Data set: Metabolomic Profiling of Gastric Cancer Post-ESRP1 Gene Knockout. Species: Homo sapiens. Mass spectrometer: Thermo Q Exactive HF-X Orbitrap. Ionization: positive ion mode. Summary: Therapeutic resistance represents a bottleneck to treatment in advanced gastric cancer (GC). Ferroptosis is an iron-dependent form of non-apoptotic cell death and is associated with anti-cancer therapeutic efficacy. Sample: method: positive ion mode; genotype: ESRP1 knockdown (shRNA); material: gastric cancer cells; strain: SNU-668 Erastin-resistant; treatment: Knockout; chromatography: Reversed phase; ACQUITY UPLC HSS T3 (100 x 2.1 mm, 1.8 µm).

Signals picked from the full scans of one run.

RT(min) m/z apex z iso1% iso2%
6.68 335.2186 1.3e6 - - -
6.68 225.1959 1.2e6 - - -
6.68 239.1614 1.2e6 - - -
6.69 371.3149 8.9e6 1 29 -
6.69 409.2704 3.6e6 - - -
6.69 298.2218 2.4e6 - - -
6.69 388.3416 2.3e6 - - -
6.69 77.5764 2.2e6 - - -
6.69 241.2355 1.5e6 - - -
6.69 86.0605 1.5e6 - - -
6.69 279.2508 1.2e6 - - -
6.69 80.1462 1.0e6 - - -
6.69 140.1149 9.7e5 - - -
6.69 222.5273 8.9e5 - - -
6.69 219.2104 8.8e5 - - -
6.69 332.2917 6.2e6 - - -
6.69 101.0600 1.8e6 - - -
6.69 381.2971 1.7e6 - - -
6.69 363.2441 1.3e6 - - -
6.69 161.1324 1.2e6 - - -
6.69 196.1694 1.1e6 - - -
6.70 336.3253 2.9e6 - - -
6.70 398.2823 2.1e6 - - -
6.70 330.3360 1.6e6 - - -
6.70 110.0203 1.2e6 - - -
6.71 589.5655 5.0e6 1 36 -
6.71 410.1647 1.7e6 - - -
6.71 610.1826 1.5e6 - - -
6.71 209.1897 1.4e6 - - -
6.71 502.3768 1.1e6 - - -
6.71 97.1015 1.1e6 - - -
6.72 237.1455 2.4e6 - - -
6.72 536.1643 1.5e6 - - -
6.72 399.2705 8.9e5 - - -
6.72 151.0351 2.4e6 - - -
6.73 282.1911 4.3e6 1 20 -
6.73 282.3709 2.8e6 - - -
6.73 282.3022 2.7e6 - - -
6.73 163.0724 2.7e6 - - -
6.73 205.0970 1.4e6 - - -
6.73 282.3176 1.2e6 - - -
6.73 433.2403 1.1e6 - - -
6.73 482.3588 1.1e6 - - -
6.74 74.0969 2.7e6 - - -
6.74 111.0205 1.7e6 - - -
6.74 118.0864 1.6e6 - - -
6.74 88.0970 1.5e6 - - -
6.74 280.1619 1.3e6 - - -
6.74 161.0959 1.0e6 - - -
6.74 480.3094 8.2e5 - - -
6.75 103.1250 2.2e6 - - -
6.75 477.3908 1.9e6 - - -
6.75 419.3137 1.6e6 - - -
6.75 283.1508 1.5e6 - - -
6.75 282.2218 1.3e6 - - -
6.75 269.2008 1.1e6 - - -
6.75 303.0540 9.8e5 - - -
6.75 222.8677 9.4e5 - - -
6.76 401.3405 9.8e6 1 27 -
6.76 282.2933 4.2e6 - - -
6.76 282.3625 2.6e6 - - -
6.76 367.3351 2.3e6 - - -
6.76 298.3099 2.2e6 - - -
6.76 465.3699 1.6e6 - - -
6.76 315.7871 1.3e6 - - -
6.76 281.1644 1.2e6 - - -
6.76 225.8809 1.0e6 - - -
6.76 299.3050 9.9e5 - - -
6.76 207.0986 9.0e5 - - -
6.76 561.4221 8.2e5 - - -
6.76 388.2531 8.9e5 - - -
6.76 357.7717 8.5e5 - - -
6.76 317.1928 8.4e5 - - -
6.77 154.0416 7.5e6 - - -
6.77 546.3518 5.0e6 1 28 -
6.77 524.3701 4.7e6 1 29 -
6.77 441.2969 2.0e6 - - -
6.77 562.3259 1.9e6 - - -
6.77 227.1750 1.3e6 - - -
6.77 198.8620 1.1e6 - - -
6.77 324.8349 9.4e5 - - -
6.77 320.1545 8.9e5 - - -
6.77 434.3384 8.9e5 - - -
6.78 156.0387 2.8e6 - - -
6.78 282.1870 2.1e6 - - -
6.78 188.0704 1.4e6 - - -
6.78 711.5389 1.0e6 - - -
6.78 288.7681 8.5e5 - - -
6.79 691.3957 3.1e6 - - -
6.79 653.4396 3.1e6 - - -
6.79 670.4670 2.9e6 - - -
6.79 675.4215 2.3e6 - - -
6.79 272.7942 1.0e6 - - -
6.79 754.5249 1.0e6 - - -
6.79 138.9064 9.3e5 - - -
6.79 122.1257 1.6e6 - - -
6.79 421.3277 1.2e6 - - -
6.79 456.3226 8.3e5 - - -
6.80 80.9483 1.3e7 - - -
6.80 718.5363 2.1e6 1 58 -
6.80 270.7970 7.7e5 - - -
6.81 475.3243 3.2e6 - - -
6.81 744.5517 2.9e6 1 53 -
6.81 268.1929 1.2e6 - - -
6.81 686.2004 1.0e6 - - -
6.81 140.9034 7.8e5 - - -
6.82 766.5334 2.4e6 - - -
6.82 830.5652 1.9e6 1 59 -
6.82 453.3424 1.9e6 - - -
6.82 516.2944 1.3e6 - - -
6.82 89.0713 8.6e5 - - -
6.82 782.5057 7.8e5 - - -
6.83 321.3145 7.0e6 1 23 -
6.83 128.1434 5.7e6 - - -
6.83 619.6120 3.9e6 1 47 -
6.83 227.2059 2.8e6 - - -
6.83 211.1933 2.1e6 - - -
6.83 340.2588 2.1e6 - - -
6.83 212.8386 1.5e6 - - -
6.83 170.0661 1.5e6 - - -
6.83 299.8132 1.5e6 - - -
6.83 303.3040 1.2e6 - - -
6.83 295.1872 9.7e5 - - -
6.83 647.6436 9.7e5 - - -
6.83 481.2605 8.7e5 - - -
6.83 808.5841 2.8e6 1 56 -
6.83 740.5174 1.4e6 - - -
6.83 114.0735 1.2e6 - - -
6.83 433.2402 1.1e6 - - -
6.83 255.8315 8.9e5 - - -
6.83 415.7299 8.8e5 - - -
6.83 476.3272 8.3e5 - - -
6.83 256.2711 8.2e5 - - -
6.83 155.0449 8.2e5 - - -
6.84 112.8959 9.5e6 - - -
6.84 172.9562 1.6e6 - - -
6.84 593.5962 1.4e6 - - -
6.84 925.6526 1.3e6 - - -
6.84 281.8421 8.0e5 - - -
6.85 182.9850 2.6e6 - - -
6.85 239.8576 1.8e6 - - -
6.85 297.8161 1.5e6 - - -
6.85 770.5676 1.1e6 - - -
6.85 521.3800 9.9e5 - - -
6.86 435.3435 8.9e6 1 27 -
6.86 782.5634 3.2e6 - - -
6.86 114.8929 3.2e6 - - -
6.86 804.5498 2.8e6 1 39 -
6.86 413.3614 1.5e6 - - -
6.86 447.3432 1.3e6 - - -
6.86 451.3174 1.3e6 - - -
6.86 684.2014 1.2e6 - - -
6.86 141.1133 1.1e6 - - -
6.86 266.8765 1.1e6 - - -
6.86 207.0987 1.0e6 - - -
6.86 305.1824 1.0e6 - - -
6.86 429.3178 9.5e5 - - -
6.86 376.2389 8.7e5 - - -
6.86 326.8321 7.9e5 - - -
6.86 86.0604 7.7e5 - - -
6.87 107.9670 7.4e6 - - -
6.87 102.1240 2.7e6 - - -
6.87 181.8991 2.0e6 - - -
6.87 223.8836 1.8e6 - - -
6.87 313.7899 1.1e6 - - -
6.87 518.3207 8.9e5 - - -
6.87 513.3624 8.6e5 - - -
6.87 544.3364 8.0e5 - - -
6.87 257.8289 7.8e5 - - -
6.87 241.2214 4.9e6 - - -
6.87 214.8358 1.5e6 - - -
6.87 251.1611 1.3e6 - - -
6.87 820.5230 9.3e5 - - -
6.87 255.2369 8.5e5 - - -
6.88 96.9221 1.2e7 - - -
6.88 165.9253 1.6e6 - - -
6.88 241.8546 1.2e6 - - -
6.88 88.1276 1.1e6 - - -
6.88 208.9181 1.0e6 - - -
6.88 170.8542 1.0e6 - - -
6.88 551.3534 9.1e5 - - -
6.89 426.1385 2.6e6 - - -
6.89 215.1251 1.6e6 - - -
6.89 106.9508 1.3e6 - - -
6.89 317.1926 1.1e6 - - -
6.89 102.1360 1.0e6 - - -
6.89 122.9245 1.0e6 - - -
6.89 111.0805 8.8e5 - - -
6.90 275.2770 2.2e6 - - -
6.90 388.1827 1.0e6 - - -
6.90 299.1747 1.1e6 - - -
6.91 239.2245 1.3e7 - - -
6.91 102.1319 3.1e6 - - -
6.91 233.1314 2.4e6 - - -
6.91 85.0782 1.1e6 - - -
6.92 528.4971 1.2e7 1 43 8
6.92 528.4618 5.8e6 1 37 -
6.92 593.3858 4.0e6 - - -
6.92 253.2400 2.8e6 - - -
6.92 79.0547 2.1e6 - - -
6.92 111.1170 1.8e6 - - -
6.92 227.1639 1.5e6 - - -
6.92 708.6482 1.3e6 - - -
6.92 783.5136 1.1e6 - - -
6.92 346.3308 9.3e5 - - -
6.93 95.0858 9.4e6 1 14 -
6.93 507.3168 8.5e6 1 32 31
6.93 91.0546 8.2e6 - - -
6.93 97.0651 5.9e6 - - -
6.93 304.2992 5.4e6 1 21 -
6.93 167.1065 4.5e6 - - -
6.93 93.0702 4.0e6 - - -
6.93 523.2909 3.9e6 1 39 52
6.93 131.0855 3.5e6 - - -
6.93 534.3365 3.5e6 - - -
6.93 551.3181 3.3e6 - - -
6.93 472.4354 3.1e6 - - -
6.93 332.3304 3.1e6 1 31 -
6.93 112.3377 2.7e6 - - -
6.93 550.3102 2.6e6 - - -
6.93 433.3854 2.5e6 - - -
6.93 97.1015 2.3e6 - - -
6.93 112.3402 2.1e6 - - -
6.93 289.2925 1.3e6 - - -
6.93 586.4565 1.2e6 - - -
6.93 320.1546 1.0e6 - - -
6.93 123.0805 9.4e5 - - -
6.93 112.5888 9.3e5 - - -
6.93 112.5907 8.8e5 - - -
6.93 480.3098 8.6e5 - - -
6.93 101.0600 8.3e5 - - -
6.94 118.0652 8.0e6 - - -
6.94 157.1221 6.7e6 - - -
6.94 403.3598 4.4e6 - - -
6.94 149.0959 4.4e6 - - -
6.94 436.2379 4.4e6 - - -
6.94 318.2995 4.3e6 - - -
6.94 357.2991 3.2e6 - - -
6.94 83.0496 3.2e6 - - -
6.94 458.4198 3.2e6 - - -
6.94 287.2213 1.9e6 - - -
6.94 517.3478 1.7e6 - - -
6.94 455.1648 1.7e6 - - -
6.94 316.3203 1.6e6 - - -
6.94 474.3526 1.3e6 - - -
6.94 362.3257 1.3e6 - - -
6.94 389.2499 1.3e6 - - -
6.94 416.3102 1.3e6 - - -
6.94 98.9845 1.2e6 - - -
6.94 230.2474 8.0e5 - - -
6.94 369.2601 3.3e6 - - -
6.94 494.2799 2.5e6 - - -
6.94 437.2333 2.5e6 - - -
6.94 447.2915 1.9e6 - - -
6.94 303.0581 1.2e6 - - -
6.94 651.4270 1.1e6 - - -
6.94 166.0860 1.0e6 - - -
6.94 84.0962 9.3e5 - - -
6.94 458.3824 9.2e5 - - -
6.94 213.1902 7.9e5 - - -
6.94 120.0809 7.8e5 - - -
6.95 394.3459 9.7e6 1 33 -
6.95 796.5241 6.3e6 1 53 25
6.95 741.5289 4.9e6 1 47 -
6.95 552.3219 1.2e6 - - -
6.95 495.2758 1.1e6 - - -
6.96 838.5081 2.0e6 - - -
6.96 865.5257 1.6e6 - - -
6.96 475.2862 1.5e6 - - -
6.96 854.4819 1.2e6 - - -
6.96 80.1470 7.7e5 - - -
6.97 725.5555 1.2e7 1 46 14
6.97 493.2762 1.0e7 - - -
6.97 383.2031 4.0e6 - - -
6.97 305.1565 2.4e6 - - -
6.97 502.3150 2.2e6 - - -
6.97 544.3364 1.1e6 - - -
6.97 855.4849 1.1e6 - - -
6.97 496.3385 1.1e6 - - -
6.97 479.3320 9.3e5 - - -
6.97 225.1958 9.3e5 - - -
6.97 450.5363 8.7e5 - - -
6.97 767.5410 1.2e6 2 91 -
6.97 388.2529 1.1e6 - - -
6.97 609.3594 1.0e6 - - -
6.97 303.0541 9.8e5 - - -
6.97 295.1871 9.4e5 - - -
6.97 761.5788 9.2e5 - - -
6.98 184.0731 2.3e6 - - -
6.98 296.2577 1.5e6 - - -
6.98 433.2407 1.2e6 - - -
6.98 372.3096 9.3e5 - - -
6.99 281.1955 3.6e6 - - -
6.99 302.3048 2.3e6 - - -
6.99 330.3360 1.6e6 - - -
6.99 464.3416 1.2e6 - - -
6.99 432.2790 7.9e5 - - -
7.00 339.2370 8.0e6 1 23 -
7.00 298.2063 8.8e5 - - -
7.01 770.5082 6.5e6 1 42 20
7.01 463.3751 2.5e6 1 25 -
7.01 812.4928 1.7e6 1 56 63
7.01 404.3634 1.3e6 - - -
7.01 581.3983 1.2e6 - - -
7.01 172.1330 8.0e5 - - -
7.01 784.5841 5.3e6 - - -
7.01 839.5114 2.2e6 1 54 -
7.01 355.2443 1.7e6 - - -
7.01 516.2941 1.6e6 - - -
7.01 517.3695 8.8e5 - - -
7.01 255.2507 8.3e5 - - -
7.01 135.0803 7.9e5 - - -
7.02 754.5344 1.3e7 1 49 -
7.02 102.1240 2.9e6 - - -
7.02 822.5387 1.7e6 - - -
7.02 398.3256 1.4e6 - - -
7.02 412.2894 9.7e5 - - -
7.02 344.2271 9.2e5 - - -
7.02 98.9845 8.4e5 - - -
7.03 80.9483 9.3e6 - - -
7.03 684.2007 1.5e6 - - -
7.03 591.5812 1.1e6 - - -
7.03 340.3568 1.0e6 - - -
7.03 335.2185 8.4e5 - - -
7.03 866.5291 7.7e5 - - -
7.04 173.0782 4.5e6 - - -
7.04 807.5684 2.1e6 - - -
7.04 500.3621 9.0e5 - - -
7.04 103.1343 9.5e5 - - -
7.05 297.2027 5.5e6 - - -
7.05 341.2215 4.0e6 - - -
7.05 329.1658 2.3e6 - - -
7.05 282.2968 2.2e6 - - -
7.05 248.2450 1.0e6 - - -
7.05 828.4663 9.6e5 - - -
7.05 429.3175 8.1e5 - - -
7.05 407.2754 8.0e5 - - -
7.06 102.1468 3.1e6 - - -
7.06 785.5870 2.8e6 1 34 -
7.06 610.1827 1.6e6 - - -
7.06 707.5401 1.5e6 - - -
7.06 302.2447 1.4e6 - - -
7.06 481.3489 9.7e5 - - -
7.06 303.0569 8.5e5 - - -
7.07 806.5657 3.7e6 - - -
7.07 102.1243 2.8e6 - - -
7.07 537.5344 7.8e5 - - -
7.08 823.5414 8.3e5 - - -
7.08 487.3592 2.2e6 - - -
7.08 342.2250 1.2e6 - - -
7.09 455.4084 4.7e6 1 33 -
7.09 493.3644 4.5e6 1 34 -
7.09 473.4391 1.2e6 - - -
7.09 149.1323 1.1e6 - - -
7.09 729.5218 1.1e6 - - -
7.09 496.3386 8.4e5 - - -
7.09 856.4855 7.9e5 - - -
7.09 430.3866 7.8e5 - - -
7.10 102.1477 2.9e6 - - -
7.10 144.1745 1.9e6 - - -
7.10 562.5375 1.1e6 - - -
7.10 480.3106 7.7e5 - - -
7.11 706.5368 2.8e6 - - -
7.11 388.2530 9.8e5 - - -
7.11 379.2812 9.3e5 - - -
7.12 241.1136 3.8e6 - - -
7.12 102.1344 1.3e6 - - -
7.12 589.4328 8.0e5 - - -
7.12 384.2062 8.0e5 - - -
7.12 105.0426 4.2e6 - - -
7.13 728.5186 2.3e6 - - -
7.13 449.1883 1.3e6 1 37 -
7.13 225.8807 8.2e5 - - -
7.14 273.1666 3.2e6 - - -
7.14 142.1589 2.2e6 - - -
7.15 417.2449 2.3e6 - - -
7.15 422.2690 7.9e5 - - -
7.15 298.2063 7.7e5 - - -
7.16 96.9221 1.3e7 - - -
7.16 349.1825 2.0e6 - - -
7.17 429.2391 1.9e6 - - -
7.17 84.0669 1.5e6 - - -
7.17 449.1784 1.2e6 - - -
7.17 84.0778 1.2e6 - - -
7.17 305.1823 1.1e6 - - -
7.17 371.3147 9.9e5 - - -
7.17 449.5282 9.8e5 - - -
7.17 89.0713 9.1e5 - - -
7.18 107.9670 8.1e6 - - -
7.18 89.1158 7.2e6 - - -
7.18 121.1012 5.6e6 - - -
7.18 191.1210 1.9e6 - - -
7.19 722.5095 2.1e6 1 46 -
7.19 88.0973 1.0e6 - - -
7.19 722.5516 1.0e6 - - -
7.19 227.1749 8.4e5 - - -
7.19 760.4650 7.8e5 - - -
7.19 112.8959 1.2e7 - - -
7.19 744.4928 2.1e6 1 47 -
7.19 738.5261 1.0e6 - - -
